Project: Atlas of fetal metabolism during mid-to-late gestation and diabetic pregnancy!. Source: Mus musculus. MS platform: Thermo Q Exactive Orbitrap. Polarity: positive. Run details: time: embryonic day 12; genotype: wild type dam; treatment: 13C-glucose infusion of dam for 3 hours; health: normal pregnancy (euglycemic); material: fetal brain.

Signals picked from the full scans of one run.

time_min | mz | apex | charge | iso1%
20.09 | 213.094 | 3.0e4 | - | -
20.09 | 136.946 | 2.7e4 | - | -
20.09 | 178.902 | 2.5e4 | - | -
20.09 | 289.933 | 1.3e4 | - | -
20.09 | 219.929 | 1.2e4 | - | -
20.09 | 158.922 | 1.2e4 | - | -
20.09 | 234.922 | 1.2e4 | - | -
20.09 | 200.935 | 1.0e4 | - | -
20.09 | 228.006 | 8.3e3 | - | -
20.09 | 500.867 | 7.0e3 | - | -
20.09 | 290.917 | 6.8e3 | - | -
20.09 | 196.937 | 6.2e3 | - | -
20.09 | 356.014 | 5.9e3 | - | -
20.09 | 182.948 | 5.5e3 | - | -
20.09 | 138.944 | 5.4e3 | - | -
20.09 | 152.923 | 5.2e3 | - | -
20.15 | 184.919 | 5.3e4 | - | -
20.15 | 212.058 | 3.4e4 | - | -
20.15 | 218.895 | 2.8e4 | - | -
20.15 | 242.909 | 1.8e4 | - | -
20.15 | 180.904 | 1.1e4 | - | -
20.15 | 284.866 | 1.1e4 | - | -
20.15 | 212.139 | 1.1e4 | - | -
20.15 | 312.899 | 1.0e4 | - | -
20.15 | 308.881 | 9.8e3 | - | -
20.15 | 204.915 | 8.5e3 | - | -
20.15 | 312.024 | 6.3e3 | - | -
20.15 | 290.909 | 4.4e3 | - | -
20.21 | 212.176 | 3.6e4 | - | -
20.21 | 212.015 | 1.8e4 | - | -
20.21 | 250.891 | 1.2e4 | - | -
20.21 | 356.888 | 9.0e3 | - | -
20.21 | 378.872 | 8.7e3 | - | -
20.21 | 312.891 | 7.8e3 | - | -
20.21 | 276.885 | 4.6e3 | - | -
20.21 | 171.120 | 4.5e3 | - | -
20.21 | 288.194 | 4.4e3 | - | -
20.26 | 212.050 | 8.3e3 | - | -
20.26 | 390.876 | 6.2e3 | - | -
20.26 | 438.837 | 5.8e3 | - | -
20.26 | 434.865 | 4.7e3 | - | -
20.32 | 212.105 | 5.0e4 | - | -
20.32 | 122.096 | 4.9e3 | - | -
20.38 | 113.071 | 5.6e3 | - | -
20.38 | 118.050 | 5.2e3 | - | -
20.38 | 100.039 | 4.6e3 | - | -
20.38 | 201.148 | 4.4e3 | - | -
20.44 | 225.122 | 5.0e3 | - | -
20.44 | 255.231 | 5.0e3 | - | -
20.44 | 161.050 | 4.7e3 | - | -
20.50 | 212.073 | 2.0e4 | - | -
20.50 | 250.932 | 7.0e3 | - | -
20.50 | 422.862 | 6.7e3 | - | -
20.50 | 384.904 | 6.4e3 | - | -
20.50 | 110.060 | 5.5e3 | - | -
20.50 | 101.060 | 4.5e3 | - | -
20.55 | 168.945 | 4.0e4 | - | -
20.55 | 212.103 | 3.4e4 | - | -
20.55 | 212.114 | 1.5e4 | - | -
20.55 | 144.043 | 6.5e3 | - | -
20.55 | 206.102 | 5.8e3 | - | -
20.62 | 175.118 | 8.3e3 | - | -
20.62 | 147.076 | 7.3e3 | - | -
20.62 | 536.163 | 5.1e3 | - | -
20.62 | 91.054 | 4.1e3 | - | -
20.67 | 228.950 | 1.3e4 | - | -
20.67 | 102.013 | 7.2e3 | - | -
20.67 | 187.107 | 5.0e3 | - | -
20.67 | 118.082 | 4.1e3 | - | -
20.73 | 206.943 | 1.2e4 | - | -
20.73 | 205.118 | 4.9e3 | - | -
20.79 | 94.065 | 4.8e3 | - | -
20.79 | 154.086 | 4.4e3 | - | -
20.85 | 124.043 | 8.0e3 | - | -
20.90 | 423.181 | 7.4e3 | - | -
20.90 | 272.257 | 4.6e3 | - | -
20.90 | 370.980 | 4.4e3 | - | -
20.90 | 222.920 | 4.3e3 | - | -
20.96 | 142.948 | 2.5e4 | - | -
20.96 | 223.953 | 8.1e3 | - | -
20.96 | 296.917 | 4.6e3 | - | -
21.02 | 212.012 | 3.5e4 | - | -
21.02 | 212.138 | 1.9e4 | - | -
21.02 | 233.967 | 1.4e4 | - | -
21.02 | 258.928 | 6.8e3 | - | -
21.02 | 122.970 | 6.5e3 | - | -
21.02 | 264.933 | 6.4e3 | - | -
21.08 | 140.971 | 3.4e4 | - | -
21.08 | 218.948 | 2.3e4 | - | -
21.08 | 212.053 | 1.8e4 | - | -
21.08 | 164.930 | 1.6e4 | - | -
21.08 | 120.023 | 1.5e4 | - | -
21.08 | 259.962 | 8.4e3 | - | -
21.08 | 321.911 | 7.6e3 | - | -
21.08 | 179.010 | 4.7e3 | - | -
21.14 | 180.963 | 8.3e3 | - | -
21.14 | 164.091 | 7.9e3 | - | -
21.14 | 382.199 | 6.9e3 | - | -
21.14 | 196.117 | 6.8e3 | - | -
21.14 | 200.950 | 6.1e3 | - | -
21.14 | 145.097 | 6.1e3 | - | -
21.20 | 112.051 | 4.0e3 | - | -
21.26 | 224.940 | 5.0e3 | - | -
21.26 | 189.123 | 4.9e3 | - | -
21.32 | 296.925 | 2.3e4 | - | -
21.32 | 212.068 | 7.5e3 | - | -
21.32 | 216.047 | 6.9e3 | - | -
21.32 | 218.984 | 6.7e3 | - | -
21.32 | 257.966 | 4.9e3 | - | -
21.38 | 219.982 | 3.8e4 | - | -
21.38 | 165.070 | 8.7e3 | - | -
21.38 | 406.886 | 8.3e3 | - | -
21.38 | 227.200 | 5.6e3 | - | -
21.38 | 421.320 | 4.3e3 | - | -
21.43 | 212.177 | 4.1e4 | - | -
21.43 | 250.993 | 2.6e4 | - | -
21.43 | 340.914 | 1.6e4 | - | -
21.43 | 222.946 | 8.2e3 | - | -
21.43 | 151.086 | 4.2e3 | - | -
21.49 | 212.127 | 5.0e4 | - | -
21.49 | 199.995 | 2.8e4 | - | -
21.49 | 165.067 | 2.0e4 | - | -
21.49 | 300.922 | 1.1e4 | - | -
21.49 | 174.013 | 8.7e3 | - | -
21.49 | 162.070 | 7.4e3 | - | -
21.49 | 143.070 | 6.4e3 | - | -
21.49 | 278.927 | 6.4e3 | - | -
21.55 | 119.039 | 1.3e5 | - | -
21.55 | 198.000 | 3.2e4 | - | -
21.55 | 212.124 | 2.0e4 | - | -
21.55 | 251.977 | 1.7e4 | - | -
21.55 | 124.041 | 1.3e4 | - | -
21.55 | 362.896 | 9.6e3 | - | -
21.55 | 262.937 | 8.5e3 | - | -
21.55 | 294.055 | 7.0e3 | - | -
21.55 | 161.998 | 5.7e3 | - | -
21.55 | 370.232 | 5.7e3 | - | -
21.55 | 277.972 | 5.6e3 | - | -
21.55 | 101.060 | 4.9e3 | - | -
21.55 | 179.010 | 4.6e3 | - | -
21.60 | 212.058 | 4.1e4 | - | -
21.60 | 212.078 | 1.3e4 | - | -
21.60 | 274.958 | 6.4e3 | - | -
21.60 | 360.901 | 6.1e3 | - | -
21.60 | 225.019 | 5.6e3 | - | -
21.60 | 288.195 | 5.6e3 | - | -
21.60 | 240.170 | 5.4e3 | - | -
21.60 | 328.909 | 4.2e3 | - | -
21.66 | 212.009 | 2.3e4 | - | -
21.66 | 178.968 | 1.6e4 | - | -
21.66 | 274.943 | 1.6e4 | - | -
21.66 | 156.002 | 1.3e4 | - | -
21.66 | 167.046 | 1.2e4 | - | -
21.66 | 180.002 | 1.1e4 | - | -
21.66 | 199.979 | 1.0e4 | - | -
21.66 | 217.949 | 9.0e3 | - | -
21.66 | 129.091 | 8.3e3 | - | -
21.66 | 123.007 | 6.6e3 | - | -
21.66 | 298.921 | 5.8e3 | - | -
21.72 | 212.114 | 1.8e4 | - | -
21.72 | 198.961 | 1.3e4 | - | -
21.72 | 260.997 | 1.2e4 | - | -
21.72 | 359.920 | 9.8e3 | - | -
21.72 | 201.972 | 5.8e3 | - | -
21.72 | 256.982 | 5.8e3 | - | -
21.72 | 112.076 | 5.2e3 | - | -
21.72 | 201.148 | 4.2e3 | - | -
21.78 | 212.073 | 1.7e4 | - | -
21.78 | 184.961 | 9.8e3 | - | -
21.78 | 312.999 | 7.9e3 | - | -
21.78 | 82.014 | 6.8e3 | - | -
21.78 | 182.028 | 4.7e3 | - | -
21.78 | 358.887 | 4.4e3 | - | -
21.84 | 273.959 | 4.9e4 | - | -
21.84 | 203.006 | 1.1e4 | - | -
21.84 | 306.927 | 6.5e3 | - | -
21.84 | 267.976 | 6.0e3 | - | -
21.84 | 354.034 | 5.8e3 | - | -
21.84 | 188.024 | 5.5e3 | - | -
21.89 | 142.005 | 2.7e4 | - | -
21.89 | 219.971 | 7.7e3 | - | -
21.89 | 180.086 | 6.2e3 | - | -
21.89 | 145.085 | 4.9e3 | - | -
21.89 | 122.096 | 4.5e3 | - | -
21.89 | 276.053 | 4.0e3 | - | -
21.95 | 212.105 | 5.6e4 | - | -
21.95 | 180.044 | 3.2e4 | - | -
21.95 | 274.993 | 2.2e4 | - | -
21.95 | 215.973 | 1.8e4 | - | -
21.95 | 145.018 | 1.8e4 | - | -
21.95 | 325.959 | 9.6e3 | - | -
21.95 | 437.896 | 5.4e3 | - | -
21.95 | 214.939 | 5.0e3 | - | -
21.95 | 332.052 | 4.9e3 | - | -
21.95 | 230.174 | 4.4e3 | - | -
22.01 | 163.029 | 1.9e4 | - | -
22.01 | 125.038 | 1.4e4 | - | -
22.01 | 212.067 | 6.9e3 | - | -
22.01 | 299.955 | 6.1e3 | - | -
22.01 | 223.050 | 5.6e3 | - | -
